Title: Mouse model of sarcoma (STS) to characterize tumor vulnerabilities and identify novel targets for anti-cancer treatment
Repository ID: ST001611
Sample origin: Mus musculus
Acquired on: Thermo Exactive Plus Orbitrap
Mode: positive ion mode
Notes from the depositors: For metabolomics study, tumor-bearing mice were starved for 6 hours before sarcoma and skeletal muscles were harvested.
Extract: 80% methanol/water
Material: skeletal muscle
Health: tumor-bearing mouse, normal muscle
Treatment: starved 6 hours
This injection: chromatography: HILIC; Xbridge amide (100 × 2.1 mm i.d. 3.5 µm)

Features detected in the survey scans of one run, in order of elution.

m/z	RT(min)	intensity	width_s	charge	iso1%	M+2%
181.026	1.96	4.4e5	20	-	-	-
116.986	1.96	2.9e5	10	-	-	-
222.059	1.96	2.6e5	9	-	-	-
124.087	1.96	2.1e5	43	-	-	-
143.036	1.96	2.1e5	10	-	-	-
125.025	1.96	2.0e5	10	-	-	-
382.311	1.96	1.7e5	16	1	25	-
195.062	1.96	1.6e5	7	-	-	-
101.008	1.96	1.4e5	10	-	-	-
152.048	1.96	1.2e5	27	-	-	-
76.039	1.96	1.2e5	7	-	-	-
82.998	1.96	1.0e5	9	-	-	-
188.074	1.96	9.2e4	9	-	-	-
154.035	1.96	8.2e4	7	-	-	-
172.046	1.96	8.1e4	9	-	-	-
137.046	1.96	7.9e4	38	-	-	-
151.123	1.96	7.7e4	20	-	-	-
125.071	1.96	7.3e4	27	-	-	-
170.013	1.96	7.1e4	7	-	-	-
166.087	1.96	6.5e4	17	-	-	-
101.950	1.96	6.2e4	6	-	-	-
325.322	1.96	6.2e4	7	-	-	-
288.218	1.96	6.1e4	10	-	-	-
104.071	1.96	6.1e4	18	-	-	-
102.968	1.96	5.9e4	7	-	-	-
100.024	1.96	5.5e4	7	-	-	-
178.123	1.96	5.5e4	18	-	-	-
176.071	1.96	4.5e4	21	-	-	-
154.044	1.96	4.2e4	21	-	-	-
189.007	1.96	3.9e4	7	-	-	-
130.086	1.96	3.8e4	31	-	-	-
188.023	1.98	9.5e4	9	-	-	-
236.092	1.98	5.0e4	20	-	-	-
211.039	1.98	4.7e4	9	-	-	-
293.192	1.98	4.2e4	7	-	-	-
246.170	1.98	3.8e4	32	-	-	-
105.034	2.00	1.0e5	22	-	-	-
111.092	2.00	7.7e4	47	-	-	-
226.084	2.00	6.4e4	15	-	-	-
399.395	2.00	5.6e4	13	-	-	-
585.376	2.00	5.2e4	6	-	-	-
512.219	2.00	3.0e4	6	-	-	-
398.306	2.02	3.4e5	13	1	31	-
563.552	2.02	3.1e5	9	1	37	-
327.337	2.02	2.2e5	10	-	-	-
322.273	2.02	2.1e5	22	1	20	-
265.253	2.02	1.9e5	13	-	-	-
520.369	2.02	1.9e5	15	1	38	-
334.274	2.02	1.8e5	12	1	25	-
544.369	2.02	1.8e5	12	1	43	-
304.263	2.02	1.4e5	23	1	24	-
537.536	2.02	1.2e5	10	1	39	-
345.348	2.02	9.8e4	11	-	-	-
442.792	2.02	6.1e4	18	-	-	-
554.176	2.02	4.5e4	7	-	-	-
561.536	2.02	4.2e4	9	-	-	-
403.311	2.02	3.7e4	7	-	-	-
270.279	2.04	3.0e5	15	1	17	-
354.337	2.04	2.5e5	13	1	27	-
247.242	2.04	5.1e4	14	-	-	-
211.997	2.04	3.4e4	15	-	-	-
294.862	2.04	3.3e4	21	-	-	-
144.121	2.06	2.6e4	10	-	-	-
441.788	2.08	3.6e5	20	2	53	-
165.051	2.08	3.1e5	10	-	-	-
331.285	2.08	1.0e5	12	-	-	-
313.274	2.08	7.3e4	14	-	-	-
90.055	2.08	4.9e4	30	-	-	-
528.338	2.08	4.6e4	16	-	-	-
380.353	2.08	4.4e4	16	-	-	-
209.139	2.08	3.4e4	16	-	-	-
118.123	2.08	3.4e4	31	-	-	-
258.207	2.08	3.2e4	7	-	-	-
211.170	2.08	2.8e4	7	-	-	-
123.117	2.08	2.8e4	19	-	-	-
117.102	2.10	2.6e5	22	-	-	-
296.295	2.10	1.5e5	15	1	25	-
198.053	2.10	1.1e5	21	-	-	-
253.165	2.10	9.1e4	23	-	-	-
314.306	2.10	8.8e4	15	-	-	-
240.072	2.10	8.3e4	17	-	-	-
301.206	2.10	6.0e4	17	-	-	-
341.316	2.10	5.2e4	15	-	-	-
74.060	2.10	5.0e4	38	-	-	-
84.045	2.10	5.0e4	34	-	-	-
358.303	2.10	3.4e4	21	-	-	-
348.311	2.10	3.1e4	9	-	-	-
125.096	2.10	2.3e4	14	-	-	-
344.228	2.12	2.9e5	22	-	-	-
159.113	2.12	1.5e5	22	-	-	-
240.152	2.12	1.1e5	16	-	-	-
116.071	2.12	7.3e4	34	-	-	-
215.139	2.12	6.7e4	22	-	-	-
97.040	2.12	6.0e4	21	-	-	-
486.363	2.12	5.0e4	21	-	-	-
201.135	2.12	3.0e4	9	-	-	-
279.170	2.12	2.8e4	25	-	-	-
257.179	2.12	2.7e4	9	-	-	-
208.170	2.12	2.7e4	9	-	-	-
270.191	2.12	2.5e4	10	-	-	-
110.060	2.12	2.3e4	11	-	-	-
96.044	2.15	1.0e5	22	-	-	-
145.097	2.15	7.5e4	23	-	-	-
132.102	2.15	6.7e4	40	-	-	-
327.202	2.15	6.7e4	22	-	-	-
146.118	2.15	5.4e4	33	-	-	-
86.060	2.15	5.2e4	34	-	-	-
89.060	2.15	4.8e4	22	-	-	-
133.086	2.15	4.8e4	22	-	-	-
132.984	2.15	4.2e4	18	-	-	-
182.030	2.15	4.2e4	23	-	-	-
209.154	2.15	3.9e4	16	-	-	-
184.097	2.15	3.9e4	21	-	-	-
224.077	2.15	3.3e4	10	-	-	-
133.968	2.15	3.3e4	9	-	-	-
152.983	2.15	2.7e4	7	-	-	-
480.349	2.15	2.6e4	10	-	-	-
189.040	2.15	2.3e4	6	-	-	-
268.176	2.15	2.2e4	6	-	-	-
144.066	2.15	2.1e4	10	-	-	-
243.183	2.17	4.7e5	24	2	28	-
202.108	2.17	6.7e4	20	-	-	-
234.134	2.17	3.6e4	20	-	-	-
114.055	2.17	3.3e4	17	-	-	-
123.050	2.17	3.2e4	14	-	-	-
142.087	2.17	3.1e4	20	-	-	-
124.043	2.17	3.1e4	16	-	-	-
141.102	2.17	2.8e4	16	-	-	-
160.097	2.17	2.2e4	7	-	-	-
334.311	2.19	1.9e5	15	1	26	-
485.359	2.19	1.8e5	25	-	-	-
388.255	2.19	7.9e4	22	-	-	-
360.290	2.19	7.7e4	11	-	-	-
677.458	2.19	4.7e4	11	-	-	-
305.157	2.19	4.0e4	11	-	-	-
788.617	2.19	2.0e4	7	-	-	-
283.176	2.21	4.2e5	12	1	11	-
433.285	2.21	3.1e5	10	1	30	-
195.123	2.21	2.8e5	19	1	9	-
373.379	2.21	2.2e5	9	1	25	-
176.038	2.21	2.0e5	22	-	-	-
256.176	2.21	1.9e5	16	-	-	-
190.053	2.21	1.5e5	20	-	-	-
375.311	2.21	1.5e5	15	1	30	-
539.385	2.21	1.3e5	11	1	39	-
371.327	2.21	9.4e4	16	-	-	-
261.131	2.21	8.2e4	14	-	-	-
560.400	2.21	5.0e4	12	1	57	-
426.337	2.21	4.7e4	9	-	-	-
302.124	2.21	4.5e4	17	-	-	-
173.129	2.21	4.2e4	12	-	-	-
242.100	2.21	4.0e4	20	-	-	-
113.107	2.21	3.4e4	25	-	-	-
334.253	2.21	3.4e4	29	-	-	-
384.324	2.21	3.0e4	5	-	-	-
139.123	2.21	2.9e4	22	-	-	-
413.338	2.21	2.8e4	9	-	-	-
177.112	2.21	2.7e4	12	-	-	-
813.685	2.21	2.4e4	9	-	-	-
565.567	2.21	2.2e4	6	-	-	-
353.325	2.23	3.1e5	11	1	11	-
121.040	2.23	9.8e4	20	-	-	-
655.635	2.23	9.8e4	7	1	45	-
131.082	2.23	8.0e4	15	-	-	-
124.053	2.23	7.8e4	14	-	-	-
151.097	2.23	6.3e4	28	-	-	-
470.432	2.23	6.2e4	11	-	-	-
407.400	2.23	5.8e4	10	-	-	-
697.366	2.23	5.3e4	33	-	-	-
82.079	2.23	5.0e4	12	-	-	-
217.105	2.23	4.0e4	28	-	-	-
388.227	2.23	3.6e4	35	-	-	-
575.361	2.23	3.2e4	6	-	-	-
227.176	2.23	3.0e4	12	-	-	-
591.582	2.23	3.0e4	7	-	-	-
689.656	2.23	2.6e4	6	-	-	-
381.347	2.23	2.5e4	7	-	-	-
298.097	2.23	2.1e4	5	-	-	-
311.295	2.25	4.0e4	12	-	-	-
156.042	2.25	3.4e4	17	-	-	-
329.352	2.25	2.9e4	9	-	-	-
185.129	2.25	2.7e4	12	-	-	-
115.123	2.25	2.4e4	7	-	-	-
369.348	2.27	2.4e5	15	-	-	-
611.609	2.27	4.1e4	9	-	-	-
637.625	2.27	3.7e4	9	-	-	-
468.311	2.27	1.8e4	5	-	-	-
283.149	2.27	1.8e4	10	-	-	-
71.073	2.29	2.2e4	8	-	-	-
247.094	2.29	2.0e4	14	-	-	-
139.050	2.31	1.1e5	20	-	-	-
355.369	2.31	1.0e5	10	-	-	-
593.598	2.31	8.3e4	9	1	35	-
619.614	2.31	8.2e4	9	1	43	-
332.293	2.31	4.7e4	12	-	-	-
293.284	2.31	4.4e4	10	-	-	-
567.583	2.31	4.3e4	5	-	-	-
123.059	2.31	4.2e4	17	-	-	-
351.735	2.31	4.2e4	9	-	-	-
151.006	2.31	3.7e4	12	-	-	-
